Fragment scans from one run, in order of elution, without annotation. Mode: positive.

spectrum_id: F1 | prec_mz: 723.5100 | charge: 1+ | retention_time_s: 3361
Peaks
140.839 : 0.058
146.981 : 1.000
184.073 : 0.373
186.074 : 0.073
236.929 : 0.060
356.942 : 0.059
552.325 : 0.092
572.410 : 0.065
577.517 : 0.274
591.719 : 0.070
599.501 : 0.369
608.398 : 0.094
625.509 : 0.093
//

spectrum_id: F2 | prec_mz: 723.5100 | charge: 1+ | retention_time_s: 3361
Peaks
183.983 : 0.038
467.342 : 0.015
482.165 : 0.012
577.601 : 0.052
582.723 : 0.011
599.587 : 1.000
600.720 : 0.016
603.485 : 0.014
608.661 : 0.018
618.216 : 0.010
625.637 : 0.123
659.413 : 0.026
660.713 : 0.027
663.600 : 0.051
664.554 : 0.294
665.512 : 0.013
678.674 : 0.022
679.671 : 0.030
680.522 : 0.044
704.691 : 0.011
705.531 : 0.046
706.607 : 0.022
//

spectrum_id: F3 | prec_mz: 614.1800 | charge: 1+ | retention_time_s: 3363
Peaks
149.044 : 0.203
151.041 : 0.118
221.084 : 0.199
222.083 : 0.102
223.080 : 0.236
239.094 : 0.112
241.091 : 0.098
283.048 : 0.143
285.009 : 0.157
286.009 : 0.120
287.006 : 0.338
288.006 : 0.092
299.061 : 0.089
301.058 : 0.184
355.068 : 0.204
356.069 : 0.282
357.066 : 1.000
358.067 : 0.444
359.064 : 0.626
402.982 : 0.089
404.980 : 0.117
419.031 : 0.085
//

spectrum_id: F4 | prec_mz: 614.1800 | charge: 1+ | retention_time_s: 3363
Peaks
221.138 : 0.032
222.022 : 0.026
223.027 : 0.043
268.985 : 0.031
281.086 : 0.017
282.008 : 0.024
283.041 : 0.058
284.024 : 0.021
285.026 : 0.022
355.095 : 0.228
356.097 : 0.275
357.071 : 1.000
358.063 : 0.525
359.058 : 0.684
359.664 : 0.036
372.163 : 0.018
373.125 : 0.055
374.100 : 0.036
375.087 : 0.041
493.086 : 0.016
581.156 : 0.127
597.192 : 0.062
//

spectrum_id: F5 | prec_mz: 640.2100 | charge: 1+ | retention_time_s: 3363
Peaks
163.124 : 0.185
265.232 : 0.150
283.268 : 0.705
290.273 : 0.166
307.343 : 0.331
311.243 : 0.512
331.294 : 0.151
355.141 : 0.299
356.175 : 0.297
357.134 : 0.212
371.454 : 0.154
385.239 : 0.139
431.212 : 0.239
521.121 : 0.291
528.359 : 0.155
535.478 : 0.160
576.611 : 0.191
580.515 : 0.158
593.909 : 0.267
595.151 : 0.197
622.187 : 1.000
623.065 : 0.646
//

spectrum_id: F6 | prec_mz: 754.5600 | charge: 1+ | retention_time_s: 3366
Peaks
361.286 : 0.057
362.298 : 0.102
363.310 : 0.064
364.271 : 0.067
365.267 : 0.089
366.352 : 0.042
389.375 : 0.020
390.324 : 0.038
391.320 : 0.034
392.324 : 0.246
393.291 : 0.386
394.273 : 0.218
613.616 : 1.000
614.510 : 0.015
695.533 : 0.049
735.825 : 0.014
736.632 : 0.147
//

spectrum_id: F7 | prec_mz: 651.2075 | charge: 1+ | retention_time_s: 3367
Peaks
199.102 : 0.078
211.251 : 0.093
283.258 : 0.073
284.225 : 0.069
341.321 : 0.233
367.331 : 0.117
377.353 : 0.099
395.453 : 0.312
469.502 : 0.084
519.402 : 0.100
577.761 : 0.081
590.776 : 0.129
591.514 : 0.067
592.369 : 0.101
594.514 : 0.169
595.458 : 0.179
605.695 : 0.139
606.684 : 0.154
615.591 : 0.079
632.639 : 0.301
633.581 : 1.000
634.740 : 0.083
//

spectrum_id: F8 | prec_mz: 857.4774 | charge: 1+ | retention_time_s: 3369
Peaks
194.983 : 1.000
305.962 : 0.049
307.003 : 0.033
461.364 : 0.011
600.222 : 0.014
671.463 : 0.028
672.531 : 0.058
673.675 : 0.025
674.705 : 0.022
769.713 : 0.013
770.630 : 0.030
772.787 : 0.014
783.764 : 0.013
797.529 : 0.162
798.651 : 0.206
799.941 : 0.019
811.787 : 0.012
821.776 : 0.011
838.760 : 0.039
839.803 : 0.067
//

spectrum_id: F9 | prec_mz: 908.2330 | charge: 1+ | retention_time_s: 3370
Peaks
104.107 : 0.066
149.044 : 0.144
184.072 : 0.126
221.084 : 0.059
223.064 : 0.121
225.042 : 0.105
266.997 : 0.091
281.050 : 0.223
285.008 : 0.403
299.061 : 0.294
305.979 : 0.458
308.673 : 0.037
341.016 : 0.297
355.068 : 1.000
359.028 : 0.396
415.048 : 0.038
429.083 : 0.100
485.563 : 0.040
495.252 : 0.059
502.320 : 0.039
807.569 : 0.039
837.126 : 0.048
//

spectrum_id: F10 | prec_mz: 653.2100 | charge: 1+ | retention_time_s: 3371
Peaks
145.190 : 0.237
199.151 : 0.236
201.121 : 0.316
210.240 : 0.234
215.198 : 0.200
225.141 : 0.240
297.328 : 0.351
341.421 : 1.000
342.369 : 0.267
343.412 : 0.244
367.377 : 0.315
369.407 : 0.301
397.233 : 0.259
519.693 : 0.224
589.613 : 0.395
590.501 : 0.424
594.653 : 0.200
597.593 : 0.199
607.680 : 0.370
608.663 : 0.413
635.627 : 0.621
636.539 : 0.475
//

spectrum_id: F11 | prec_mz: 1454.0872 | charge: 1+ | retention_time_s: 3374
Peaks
706.687 : 0.090
719.657 : 0.797
720.656 : 1.000
721.940 : 0.297
733.399 : 0.202
734.772 : 0.289
735.698 : 0.565
736.695 : 0.431
737.745 : 0.325
749.693 : 0.144
750.710 : 0.172
764.729 : 0.111
903.852 : 0.109
920.702 : 0.305
1091.155 : 0.094
1149.215 : 0.087
1197.750 : 0.098
1298.825 : 0.197
1396.112 : 0.114
1397.371 : 0.115
1421.589 : 0.089
1436.683 : 0.103
//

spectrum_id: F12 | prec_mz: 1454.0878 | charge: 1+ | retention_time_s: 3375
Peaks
111.082 : 0.031
128.986 : 0.033
184.072 : 1.000
185.076 : 0.123
193.928 : 0.031
234.876 : 0.029
309.008 : 0.032
318.897 : 0.036
364.418 : 0.032
384.229 : 0.036
442.711 : 0.029
472.087 : 0.033
508.656 : 0.030
535.370 : 0.038
551.296 : 0.040
660.050 : 0.030
794.339 : 0.028
892.803 : 0.031
1262.954 : 0.052
1298.534 : 0.116
1391.366 : 0.036
1448.850 : 0.039
//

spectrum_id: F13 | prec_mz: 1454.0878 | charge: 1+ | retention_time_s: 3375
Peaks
702.518 : 0.059
718.725 : 0.582
719.770 : 1.000
720.692 : 0.608
721.420 : 0.053
732.850 : 0.127
733.602 : 0.106
734.663 : 0.939
735.623 : 0.977
736.741 : 0.592
737.786 : 0.054
748.640 : 0.106
749.659 : 0.252
750.734 : 0.153
776.769 : 0.063
820.707 : 0.084
844.965 : 0.055
887.724 : 0.059
917.788 : 0.101
918.748 : 0.175
919.849 : 0.052
1437.297 : 0.050
//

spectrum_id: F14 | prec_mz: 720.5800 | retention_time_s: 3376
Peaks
184.057 : 1.000
185.090 : 0.325
186.081 : 0.144
479.554 : 0.062
480.496 : 0.047
482.430 : 0.025
551.592 : 0.036
577.687 : 0.015
578.713 : 0.018
579.704 : 0.156
580.311 : 0.012
596.522 : 0.011
675.896 : 0.018
702.791 : 0.021
703.803 : 0.016
//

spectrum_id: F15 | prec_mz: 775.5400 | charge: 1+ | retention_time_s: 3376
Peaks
93.070 : 0.032
95.085 : 0.049
97.065 : 0.036
120.966 : 0.418
121.101 : 0.043
145.997 : 0.081
164.008 : 0.465
176.992 : 0.051
184.073 : 1.000
185.076 : 0.122
307.299 : 0.099
308.302 : 0.079
414.273 : 0.060
463.220 : 0.127
464.224 : 0.113
612.540 : 0.058
633.519 : 0.081
634.522 : 0.442
652.533 : 0.061
731.496 : 0.068
732.499 : 0.409
775.536 : 0.034
//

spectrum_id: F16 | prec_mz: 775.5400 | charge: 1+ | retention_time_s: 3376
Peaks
163.958 : 0.014
184.028 : 0.078
383.298 : 0.011
386.265 : 0.022
414.332 : 0.140
415.301 : 0.039
463.279 : 0.030
464.261 : 0.011
481.296 : 0.074
482.267 : 0.022
506.436 : 0.011
509.333 : 0.010
612.680 : 0.012
633.630 : 0.165
634.604 : 0.174
651.622 : 0.092
652.638 : 0.086
731.625 : 1.000
732.537 : 0.962
733.194 : 0.048
756.632 : 0.014
757.655 : 0.010
//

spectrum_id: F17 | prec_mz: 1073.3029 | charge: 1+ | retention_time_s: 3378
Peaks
266.987 : 0.041
281.071 : 0.180
340.967 : 0.050
341.997 : 0.038
343.077 : 0.044
355.145 : 0.317
356.109 : 0.094
357.070 : 0.098
371.131 : 0.036
429.120 : 0.179
430.057 : 0.073
431.060 : 0.042
446.417 : 0.031
447.132 : 0.035
503.088 : 0.103
504.116 : 0.066
505.230 : 0.053
579.289 : 0.038
800.369 : 0.035
1023.244 : 0.063
1038.057 : 0.133
1039.279 : 1.000
//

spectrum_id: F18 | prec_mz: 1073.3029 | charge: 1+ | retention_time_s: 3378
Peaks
267.063 : 0.030
268.006 : 0.033
281.035 : 0.106
282.146 : 0.053
341.004 : 0.053
342.088 : 0.035
355.109 : 0.231
356.124 : 0.160
371.128 : 0.030
372.109 : 0.037
429.148 : 0.111
430.138 : 0.115
445.263 : 0.076
446.138 : 0.071
503.106 : 0.167
504.226 : 0.123
578.092 : 0.027
815.553 : 0.019
1013.114 : 0.022
1022.186 : 0.018
1038.129 : 1.000
1038.905 : 0.050
//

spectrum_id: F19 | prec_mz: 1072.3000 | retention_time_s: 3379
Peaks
250.993 : 0.015
265.126 : 0.019
266.947 : 0.066
281.033 : 0.163
299.020 : 0.017
324.944 : 0.038
340.974 : 0.133
355.035 : 0.500
371.063 : 0.150
429.043 : 0.368
430.045 : 0.019
445.116 : 0.099
503.168 : 0.298
577.264 : 0.076
593.203 : 0.019
799.176 : 0.017
815.166 : 0.020
1020.373 : 0.024
1021.395 : 0.020
1036.003 : 0.130
1037.199 : 1.000
1037.960 : 0.025
//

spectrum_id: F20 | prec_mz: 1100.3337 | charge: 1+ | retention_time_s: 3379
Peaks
267.125 : 0.128
267.999 : 0.060
281.058 : 0.392
282.041 : 0.124
325.054 : 0.096
341.048 : 0.329
341.963 : 0.109
355.188 : 1.000
356.087 : 0.419
371.182 : 0.190
372.206 : 0.128
429.110 : 0.562
430.076 : 0.528
445.229 : 0.100
446.285 : 0.130
498.380 : 0.103
503.143 : 0.414
504.196 : 0.339
519.229 : 0.053
578.228 : 0.212
1037.699 : 0.171
1038.390 : 0.223
//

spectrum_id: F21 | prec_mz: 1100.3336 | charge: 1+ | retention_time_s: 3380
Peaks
248.990 : 0.022
250.986 : 0.062
265.024 : 0.038
267.060 : 0.126
281.051 : 0.288
325.065 : 0.048
327.057 : 0.028
341.084 : 0.252
355.048 : 1.000
371.141 : 0.313
415.096 : 0.033
429.103 : 0.504
445.189 : 0.282
503.185 : 0.526
519.243 : 0.073
577.278 : 0.189
733.555 : 0.023
799.198 : 0.036
815.269 : 0.040
840.441 : 0.022
1036.509 : 0.091
1037.384 : 0.310
//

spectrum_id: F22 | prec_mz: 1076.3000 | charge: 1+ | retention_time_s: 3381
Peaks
266.984 : 0.042
281.091 : 0.045
282.067 : 0.073
283.196 : 0.052
340.993 : 0.041
345.135 : 0.038
355.112 : 0.147
356.092 : 0.186
357.092 : 0.248
358.197 : 0.062
359.128 : 0.065
429.082 : 0.085
430.137 : 0.057
431.135 : 0.117
445.269 : 0.053
504.029 : 0.060
505.240 : 0.116
506.305 : 0.086
830.990 : 0.055
1025.399 : 0.051
1040.132 : 0.146
1041.330 : 1.000
//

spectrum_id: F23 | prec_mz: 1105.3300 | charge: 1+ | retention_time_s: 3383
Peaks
282.089 : 0.398
341.030 : 0.248
355.352 : 0.378
356.078 : 0.640
357.144 : 0.967
359.069 : 0.529
373.082 : 0.230
374.109 : 0.377
429.268 : 0.266
430.272 : 0.322
431.207 : 0.447
432.198 : 0.516
433.217 : 0.248
446.286 : 0.294
448.214 : 0.525
504.156 : 0.505
505.209 : 0.643
506.148 : 0.423
508.270 : 0.364
581.100 : 0.233
1041.472 : 0.228
1042.323 : 1.000
//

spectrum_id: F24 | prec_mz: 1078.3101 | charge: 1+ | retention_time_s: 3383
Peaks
357.070 : 0.123
430.122 : 0.124
1042.244 : 0.151
1043.309 : 1.000
//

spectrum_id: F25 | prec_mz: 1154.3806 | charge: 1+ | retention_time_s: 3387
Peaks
375.272 : 0.165
527.497 : 0.238
588.540 : 0.431
641.852 : 0.198
643.633 : 0.167
644.682 : 0.182
652.581 : 0.170
726.131 : 0.150
785.939 : 0.277
808.791 : 0.329
809.800 : 0.214
1004.909 : 0.208
1026.752 : 0.455
1064.341 : 0.521
1073.189 : 0.185
1094.914 : 0.257
1096.383 : 0.170
1119.012 : 0.157
1125.176 : 0.270
1130.052 : 0.273
1135.938 : 0.391
1137.146 : 1.000
//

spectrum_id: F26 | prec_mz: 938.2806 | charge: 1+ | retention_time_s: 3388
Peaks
221.090 : 0.066
281.077 : 0.077
340.972 : 0.108
355.132 : 0.403
371.180 : 0.070
411.324 : 0.067
429.086 : 1.000
445.267 : 0.107
503.277 : 0.130
519.284 : 0.092
654.361 : 0.096
678.566 : 0.091
756.748 : 0.119
796.949 : 0.083
798.810 : 0.083
816.730 : 0.063
880.384 : 0.146
889.177 : 0.441
902.358 : 0.077
903.337 : 0.351
920.303 : 0.331
922.292 : 0.074
//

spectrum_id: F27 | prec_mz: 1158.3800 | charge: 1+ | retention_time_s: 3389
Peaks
312.349 : 0.235
355.186 : 0.320
476.412 : 0.204
534.364 : 0.242
574.389 : 0.290
629.841 : 0.325
630.861 : 0.609
714.749 : 0.230
721.596 : 0.249
761.633 : 0.334
857.052 : 0.311
911.832 : 0.206
926.924 : 0.324
954.876 : 1.000
1078.015 : 0.279
1098.114 : 0.679
1099.191 : 0.612
1100.267 : 0.507
1101.181 : 0.232
1129.183 : 0.238
1139.919 : 0.436
1140.892 : 0.667
//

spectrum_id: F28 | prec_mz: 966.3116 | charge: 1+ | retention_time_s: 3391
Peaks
251.012 : 0.055
267.002 : 0.039
281.074 : 0.097
341.011 : 0.180
355.068 : 0.577
358.846 : 0.025
371.201 : 0.143
429.141 : 1.000
445.146 : 0.176
489.358 : 0.035
503.097 : 0.069
577.281 : 0.051
667.295 : 0.028
861.926 : 0.024
884.892 : 0.026
888.797 : 0.030
889.423 : 0.165
902.847 : 0.022
903.450 : 0.182
931.039 : 0.030
947.833 : 0.040
948.792 : 0.064
//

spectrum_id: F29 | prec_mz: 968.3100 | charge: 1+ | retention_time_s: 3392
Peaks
283.170 : 0.159
297.180 : 0.166
326.049 : 0.159
340.099 : 0.128
341.101 : 0.390
355.102 : 0.881
371.128 : 0.272
373.186 : 0.161
429.194 : 0.646
430.173 : 0.130
431.270 : 1.000
445.656 : 0.155
447.226 : 0.215
521.204 : 0.233
594.315 : 0.139
653.224 : 0.314
885.629 : 0.159
890.576 : 0.253
891.276 : 0.595
905.365 : 0.422
908.389 : 0.202
950.824 : 0.357
//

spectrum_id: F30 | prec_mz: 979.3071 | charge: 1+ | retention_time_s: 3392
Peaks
387.297 : 0.160
551.554 : 0.155
624.190 : 0.153
640.948 : 0.203
658.946 : 0.171
675.448 : 0.185
684.489 : 0.269
712.403 : 0.165
721.686 : 0.154
741.203 : 0.415
754.725 : 0.183
774.481 : 0.245
791.604 : 0.236
837.862 : 0.202
843.474 : 0.166
856.004 : 0.182
894.952 : 0.238
903.472 : 0.154
913.160 : 0.169
919.563 : 0.410
960.945 : 1.000
962.019 : 0.639
//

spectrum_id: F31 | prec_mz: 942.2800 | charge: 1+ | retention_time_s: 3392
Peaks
235.230 : 0.084
342.076 : 0.115
356.194 : 0.120
357.096 : 0.247
358.152 : 0.128
417.193 : 0.082
429.084 : 0.150
431.125 : 0.315
432.190 : 0.141
505.285 : 0.102
523.271 : 0.137
650.540 : 0.151
657.463 : 0.131
796.616 : 0.150
826.558 : 0.113
853.828 : 0.113
866.848 : 0.083
893.357 : 1.000
895.794 : 0.134
907.307 : 0.620
923.954 : 0.287
924.946 : 0.158
//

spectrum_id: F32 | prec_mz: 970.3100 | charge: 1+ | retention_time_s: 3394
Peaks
268.004 : 0.165
283.045 : 0.249
341.038 : 0.188
342.128 : 0.206
345.151 : 0.152
355.120 : 0.282
356.058 : 0.171
357.154 : 0.605
359.179 : 0.145
373.341 : 0.184
429.240 : 0.221
430.184 : 0.282
431.189 : 1.000
432.177 : 0.344
433.076 : 0.383
446.221 : 0.172
507.191 : 0.246
808.569 : 0.596
818.883 : 0.170
893.441 : 0.347
907.383 : 0.655
951.887 : 0.228
//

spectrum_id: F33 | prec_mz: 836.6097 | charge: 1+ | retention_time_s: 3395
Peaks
184.005 : 0.695
208.022 : 0.012
341.298 : 0.012
355.062 : 0.011
371.106 : 0.012
524.432 : 0.014
552.467 : 0.013
650.760 : 0.020
651.602 : 1.000
652.550 : 0.087
653.672 : 0.036
738.722 : 0.020
748.512 : 0.014
749.564 : 0.016
775.784 : 0.069
776.621 : 0.533
777.624 : 0.200
778.650 : 0.054
792.663 : 0.011
818.830 : 0.015
//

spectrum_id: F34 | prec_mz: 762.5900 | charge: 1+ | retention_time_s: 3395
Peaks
183.970 : 1.000
184.973 : 0.231
185.984 : 0.073
607.383 : 0.016
621.522 : 0.016
663.470 : 0.184
719.523 : 0.029
744.597 : 0.010
762.594 : 0.059
//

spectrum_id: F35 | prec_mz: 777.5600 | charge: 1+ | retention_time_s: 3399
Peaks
91.054 : 0.031
93.069 : 0.034
95.085 : 0.030
105.069 : 0.023
107.085 : 0.029
109.101 : 0.020
119.085 : 0.032
120.966 : 0.230
121.101 : 0.026
124.999 : 0.049
131.085 : 0.027
133.101 : 0.024
145.997 : 0.024
164.007 : 0.129
184.072 : 1.000
185.076 : 0.204
186.077 : 0.071
294.314 : 0.048
295.317 : 0.043
614.547 : 0.027
636.537 : 0.062
734.516 : 0.023
//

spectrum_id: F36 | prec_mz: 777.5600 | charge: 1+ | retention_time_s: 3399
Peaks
183.955 : 0.105
184.955 : 0.024
294.269 : 0.023
295.274 : 0.018
385.252 : 0.277
386.264 : 0.321
390.354 : 0.017
391.394 : 0.032
392.282 : 1.000
393.268 : 0.796
635.551 : 0.092
636.573 : 0.075
652.666 : 0.023
653.582 : 0.058
654.575 : 0.026
678.651 : 0.023
679.667 : 0.020
732.651 : 0.025
733.553 : 0.454
734.563 : 0.291
758.666 : 0.053
759.603 : 0.293
//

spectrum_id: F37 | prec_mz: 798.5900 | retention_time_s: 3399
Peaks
95.086 : 0.014
120.966 : 0.081
125.000 : 0.015
145.997 : 0.026
146.982 : 0.031
164.008 : 0.157
167.979 : 0.021
184.073 : 1.000
185.076 : 0.149
186.077 : 0.047
307.299 : 0.040
414.274 : 0.027
445.266 : 0.016
487.220 : 0.086
614.516 : 0.014
615.521 : 0.014
635.537 : 0.027
657.512 : 0.231
657.609 : 0.039
675.532 : 0.021
739.508 : 0.014
755.496 : 0.415
//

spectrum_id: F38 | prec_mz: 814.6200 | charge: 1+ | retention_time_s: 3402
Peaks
184.035 : 1.000
185.020 : 0.198
186.018 : 0.056
525.399 : 0.013
530.442 : 0.016
629.712 : 0.015
673.598 : 0.064
691.602 : 0.020
716.678 : 0.010
755.689 : 0.024
756.658 : 0.052
771.547 : 0.084
795.784 : 0.011
796.844 : 0.019
//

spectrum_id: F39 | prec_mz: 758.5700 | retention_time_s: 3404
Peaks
184.037 : 0.966
184.778 : 0.027
281.105 : 0.038
294.329 : 0.042
429.079 : 0.025
496.377 : 0.014
502.462 : 0.014
503.243 : 0.035
573.607 : 0.021
574.554 : 0.110
575.550 : 0.065
617.638 : 0.269
633.651 : 0.015
634.691 : 0.018
659.649 : 0.038
660.594 : 0.040
697.590 : 0.094
698.554 : 1.000
699.550 : 0.546
700.507 : 0.013
739.828 : 0.020
740.843 : 0.030
//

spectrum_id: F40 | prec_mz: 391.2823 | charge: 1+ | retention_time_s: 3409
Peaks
71.089 : 0.106
113.074 : 0.299
148.985 : 0.945
166.948 : 0.218
233.172 : 0.021
261.063 : 0.256
279.053 : 1.000
279.889 : 0.017
292.287 : 0.096
293.264 : 0.116
294.342 : 0.128
333.262 : 0.013
345.199 : 0.010
346.214 : 0.020
373.335 : 0.085
374.191 : 0.020
//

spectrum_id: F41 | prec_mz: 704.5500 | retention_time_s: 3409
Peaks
95.085 : 0.019
97.101 : 0.017
109.101 : 0.014
121.100 : 0.013
135.116 : 0.015
184.072 : 1.000
185.076 : 0.099
265.252 : 0.014
266.283 : 0.023
267.287 : 0.020
308.293 : 0.012
313.273 : 0.037
314.276 : 0.066
315.279 : 0.031
339.288 : 0.249
340.292 : 0.429
341.294 : 0.280
364.260 : 0.044
365.263 : 0.078
366.266 : 0.037
563.537 : 0.227
686.540 : 0.021
//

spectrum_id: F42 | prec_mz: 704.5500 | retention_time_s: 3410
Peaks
183.984 : 0.065
339.245 : 0.045
340.303 : 0.087
341.275 : 0.060
364.255 : 0.206
365.234 : 0.292
366.249 : 0.185
390.269 : 0.024
391.273 : 0.049
392.260 : 0.036
535.620 : 0.011
563.541 : 1.000
564.201 : 0.044
686.574 : 0.141
//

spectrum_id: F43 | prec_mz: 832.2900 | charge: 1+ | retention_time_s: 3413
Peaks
146.981 : 0.591
156.138 : 0.028
165.797 : 0.027
184.072 : 0.854
185.076 : 0.046
221.085 : 0.047
225.039 : 0.029
237.078 : 0.075
281.048 : 0.045
297.016 : 0.053
341.303 : 0.097
355.068 : 0.092
463.313 : 0.029
478.325 : 0.055
489.236 : 0.056
551.506 : 0.041
576.292 : 0.031
627.533 : 0.148
648.566 : 0.124
649.512 : 1.000
745.466 : 0.036
773.499 : 0.105
//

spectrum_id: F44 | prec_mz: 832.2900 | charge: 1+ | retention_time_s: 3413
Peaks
183.998 : 0.030
281.047 : 0.020
355.059 : 0.049
429.063 : 0.012
478.413 : 0.017
503.158 : 0.016
576.356 : 0.024
647.575 : 0.069
648.731 : 0.015
649.554 : 0.199
691.599 : 0.021
709.585 : 0.012
745.652 : 0.012
746.479 : 0.014
755.195 : 0.099
771.694 : 0.018
772.610 : 0.169
773.535 : 1.000
774.188 : 0.053
774.984 : 0.016
813.730 : 0.041
814.701 : 0.074
//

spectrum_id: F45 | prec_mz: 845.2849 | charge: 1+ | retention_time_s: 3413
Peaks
184.104 : 0.076
462.299 : 0.060
463.354 : 0.026
477.546 : 0.029
635.305 : 0.031
660.740 : 0.150
661.575 : 0.035
703.617 : 0.272
704.694 : 0.082
722.472 : 0.037
767.884 : 0.032
783.710 : 0.025
784.920 : 0.094
785.634 : 1.000
786.689 : 0.649
787.560 : 0.052
799.616 : 0.043
801.583 : 0.289
802.746 : 0.141
809.649 : 0.034
826.716 : 0.145
827.829 : 0.259
//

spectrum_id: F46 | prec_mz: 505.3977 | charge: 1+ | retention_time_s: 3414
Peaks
175.197 : 0.041
281.103 : 0.073
282.005 : 0.090
282.956 : 0.108
321.244 : 0.062
373.403 : 0.039
375.329 : 0.069
377.172 : 0.039
408.242 : 0.047
417.230 : 0.109
429.217 : 0.050
442.374 : 0.047
443.425 : 0.039
445.273 : 0.138
447.301 : 0.199
460.288 : 0.389
461.380 : 0.038
463.465 : 0.063
473.393 : 0.043
487.445 : 1.000
488.377 : 0.208
497.506 : 0.045
//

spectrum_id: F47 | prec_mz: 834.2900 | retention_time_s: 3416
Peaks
184.066 : 0.043
355.127 : 0.010
649.579 : 0.044
650.557 : 0.015
651.592 : 0.179
747.534 : 0.024
757.115 : 0.014
773.557 : 0.016
774.745 : 0.155
775.609 : 1.000
776.271 : 0.035
791.613 : 0.016
//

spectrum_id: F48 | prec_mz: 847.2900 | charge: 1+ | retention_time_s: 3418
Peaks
184.122 : 0.315
478.405 : 0.062
492.432 : 0.026
591.416 : 0.052
640.171 : 0.025
661.704 : 0.027
662.655 : 0.068
663.692 : 0.112
664.690 : 0.057
705.679 : 0.219
706.668 : 0.858
707.596 : 0.036
783.779 : 0.038
786.657 : 0.083
787.726 : 1.000
788.652 : 0.426
801.925 : 0.082
802.778 : 0.030
804.755 : 0.025
811.902 : 0.031
828.878 : 0.095
829.916 : 0.100
//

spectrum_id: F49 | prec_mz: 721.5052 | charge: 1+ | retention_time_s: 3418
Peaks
104.106 : 0.012
124.999 : 0.036
146.981 : 0.011
184.073 : 1.000
185.076 : 0.295
186.077 : 0.183
187.081 : 0.023
598.549 : 0.048
//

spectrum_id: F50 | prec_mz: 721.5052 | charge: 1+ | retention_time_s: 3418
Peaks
183.988 : 1.000
185.005 : 0.301
186.051 : 0.164
187.113 : 0.040
362.342 : 0.028
364.338 : 0.027
479.504 : 0.022
482.392 : 0.022
483.337 : 0.022
579.568 : 0.036
580.545 : 0.036
581.598 : 0.302
598.595 : 0.387
641.622 : 0.019
659.679 : 0.069
662.690 : 0.043
663.485 : 0.075
677.474 : 0.091
679.529 : 0.074
703.567 : 0.033
704.596 : 0.122
705.597 : 0.110
//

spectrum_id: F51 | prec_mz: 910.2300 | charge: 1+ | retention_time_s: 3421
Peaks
149.044 : 0.157
223.062 : 0.224
224.063 : 0.049
225.041 : 0.139
281.050 : 0.268
282.049 : 0.084
283.017 : 0.155
285.008 : 0.560
286.007 : 0.140
287.007 : 0.094
299.061 : 0.369
300.060 : 0.111
301.058 : 0.129
341.016 : 0.213
342.019 : 0.113
343.015 : 0.124
355.068 : 1.000
356.069 : 0.375
357.065 : 0.473
359.028 : 0.380
360.026 : 0.158
361.024 : 0.189
//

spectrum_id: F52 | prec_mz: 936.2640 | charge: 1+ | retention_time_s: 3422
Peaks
267.066 : 0.264
281.028 : 0.496
283.319 : 0.227
330.294 : 0.185
341.099 : 0.283
355.152 : 0.729
371.093 : 0.666
429.087 : 0.371
445.208 : 0.837
503.251 : 0.105
519.169 : 0.313
651.632 : 0.137
697.800 : 0.125
796.738 : 0.268
833.679 : 0.106
854.868 : 0.187
872.936 : 0.203
876.708 : 0.464
877.797 : 0.172
899.686 : 0.126
917.769 : 1.000
918.610 : 0.679
//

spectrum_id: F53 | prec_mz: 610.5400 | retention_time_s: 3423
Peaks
149.044 : 0.092
167.055 : 0.025
221.083 : 0.212
225.041 : 0.014
239.094 : 0.106
255.230 : 0.017
266.998 : 0.016
281.050 : 0.103
283.262 : 0.084
285.008 : 0.122
299.060 : 0.148
311.292 : 0.012
344.975 : 0.025
355.068 : 1.000
371.098 : 0.013
373.080 : 0.013
400.983 : 0.078
415.035 : 0.092
418.994 : 0.045
489.053 : 0.032
//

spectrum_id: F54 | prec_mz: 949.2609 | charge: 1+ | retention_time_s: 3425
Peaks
241.253 : 0.390
293.366 : 0.440
361.228 : 0.321
382.962 : 0.356
388.296 : 0.326
475.740 : 0.388
503.406 : 0.370
533.420 : 0.362
551.524 : 0.761
575.469 : 0.513
643.483 : 0.320
693.979 : 0.268
763.605 : 0.314
809.695 : 0.427
840.773 : 0.306
851.117 : 0.322
889.698 : 0.334
891.783 : 0.484
903.033 : 0.274
915.543 : 0.259
931.053 : 1.000
931.721 : 0.810
//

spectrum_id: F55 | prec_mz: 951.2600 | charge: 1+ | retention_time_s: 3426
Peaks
342.170 : 0.087
427.268 : 0.111
504.155 : 0.080
569.528 : 0.067
576.853 : 0.160
601.059 : 0.104
623.682 : 0.220
713.275 : 0.125
755.682 : 0.073
770.206 : 0.137
772.228 : 0.130
777.578 : 0.090
793.777 : 0.171
837.469 : 0.085
843.809 : 0.140
863.195 : 0.062
869.967 : 0.145
873.934 : 0.092
892.786 : 0.238
915.812 : 0.081
933.204 : 1.000
934.235 : 0.219
//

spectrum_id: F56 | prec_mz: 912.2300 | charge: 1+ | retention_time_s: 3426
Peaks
149.044 : 0.283
223.062 : 0.253
225.045 : 0.146
281.049 : 0.228
283.046 : 0.194
285.008 : 0.318
286.009 : 0.194
287.005 : 0.283
288.004 : 0.144
299.060 : 0.238
300.061 : 0.149
301.058 : 0.331
341.015 : 0.167
343.014 : 0.220
355.069 : 0.771
356.068 : 0.629
357.066 : 1.000
358.068 : 0.380
359.034 : 0.300
360.026 : 0.232
361.023 : 0.414
362.026 : 0.196
//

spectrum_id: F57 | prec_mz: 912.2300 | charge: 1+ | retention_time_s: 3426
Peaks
266.992 : 0.332
268.991 : 0.286
280.977 : 0.478
283.025 : 0.478
340.992 : 0.294
342.100 : 0.313
343.089 : 0.663
355.112 : 0.381
356.026 : 0.357
357.023 : 0.605
371.146 : 0.676
372.167 : 0.317
373.071 : 0.928
374.051 : 0.429
430.181 : 0.278
431.192 : 0.469
432.165 : 0.383
445.149 : 0.376
446.192 : 0.384
447.119 : 1.000
448.136 : 0.613
449.100 : 0.451
//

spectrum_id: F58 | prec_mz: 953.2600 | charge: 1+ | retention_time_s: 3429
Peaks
319.364 : 1.000
405.197 : 0.347
534.870 : 0.435
539.456 : 0.447
575.633 : 0.423
576.750 : 0.341
669.506 : 0.639
711.700 : 0.462
734.616 : 0.321
767.789 : 0.467
791.825 : 0.524
793.649 : 0.438
797.556 : 0.324
813.692 : 0.476
829.578 : 0.552
834.688 : 0.951
835.820 : 0.682
890.342 : 0.791
893.686 : 0.865
911.303 : 0.503
934.927 : 0.555
935.762 : 0.874
//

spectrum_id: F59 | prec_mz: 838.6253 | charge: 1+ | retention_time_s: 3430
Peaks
184.016 : 1.000
185.022 : 0.041
582.595 : 0.012
651.619 : 0.027
652.638 : 0.051
653.628 : 0.777
654.672 : 0.033
655.742 : 0.016
739.614 : 0.010
740.620 : 0.014
756.647 : 0.118
761.723 : 0.025
777.724 : 0.025
778.656 : 0.165
779.679 : 0.083
780.712 : 0.021
791.680 : 0.080
820.713 : 0.029
821.676 : 0.013
//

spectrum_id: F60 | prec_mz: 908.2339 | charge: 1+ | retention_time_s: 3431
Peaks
149.044 : 0.125
223.063 : 0.118
225.042 : 0.082
266.996 : 0.058
268.977 : 0.019
281.050 : 0.250
285.009 : 0.391
298.311 : 0.016
299.061 : 0.280
305.980 : 0.033
323.908 : 0.017
341.017 : 0.254
344.347 : 0.017
355.069 : 1.000
359.028 : 0.418
371.100 : 0.031
415.031 : 0.029
429.086 : 0.070
656.015 : 0.019
742.604 : 0.015
799.551 : 0.015
815.255 : 0.016
//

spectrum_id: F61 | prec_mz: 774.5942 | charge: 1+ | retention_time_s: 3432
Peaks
184.017 : 0.861
385.255 : 0.024
386.334 : 0.015
390.258 : 0.063
414.278 : 0.060
463.236 : 0.020
481.272 : 0.030
611.649 : 0.011
632.626 : 0.030
633.608 : 0.353
634.648 : 0.011
650.613 : 0.019
651.555 : 0.077
731.557 : 1.000
732.462 : 0.025
755.919 : 0.010
756.642 : 0.032
774.590 : 0.052
//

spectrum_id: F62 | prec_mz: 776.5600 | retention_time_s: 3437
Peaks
183.985 : 0.129
184.980 : 0.022
294.261 : 0.019
385.278 : 0.340
387.262 : 0.015
390.285 : 0.033
392.269 : 1.000
392.886 : 0.039
508.379 : 0.010
591.600 : 0.011
634.572 : 0.016
635.573 : 0.078
651.585 : 0.020
652.586 : 0.045
653.600 : 0.025
678.649 : 0.013
732.580 : 0.111
733.532 : 0.252
758.554 : 0.187
//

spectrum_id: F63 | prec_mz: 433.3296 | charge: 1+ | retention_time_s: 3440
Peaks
85.090 : 0.316
99.106 : 0.162
127.060 : 0.535
141.052 : 0.541
148.997 : 0.159
208.977 : 0.028
210.960 : 0.048
275.061 : 1.000
275.779 : 0.032
289.128 : 0.806
293.148 : 0.288
307.163 : 0.228
318.966 : 0.064
320.889 : 0.400
321.959 : 0.024
322.886 : 0.350
345.030 : 0.046
370.274 : 0.031
377.108 : 0.043
388.261 : 0.029
415.340 : 0.161
416.241 : 0.056
//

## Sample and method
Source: Mus musculus
Instrument: LTQ Orbitrap Velos
Method: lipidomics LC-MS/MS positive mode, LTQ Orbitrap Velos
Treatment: mock infection (PBS)
Material: lung
Time: 4 days
Project: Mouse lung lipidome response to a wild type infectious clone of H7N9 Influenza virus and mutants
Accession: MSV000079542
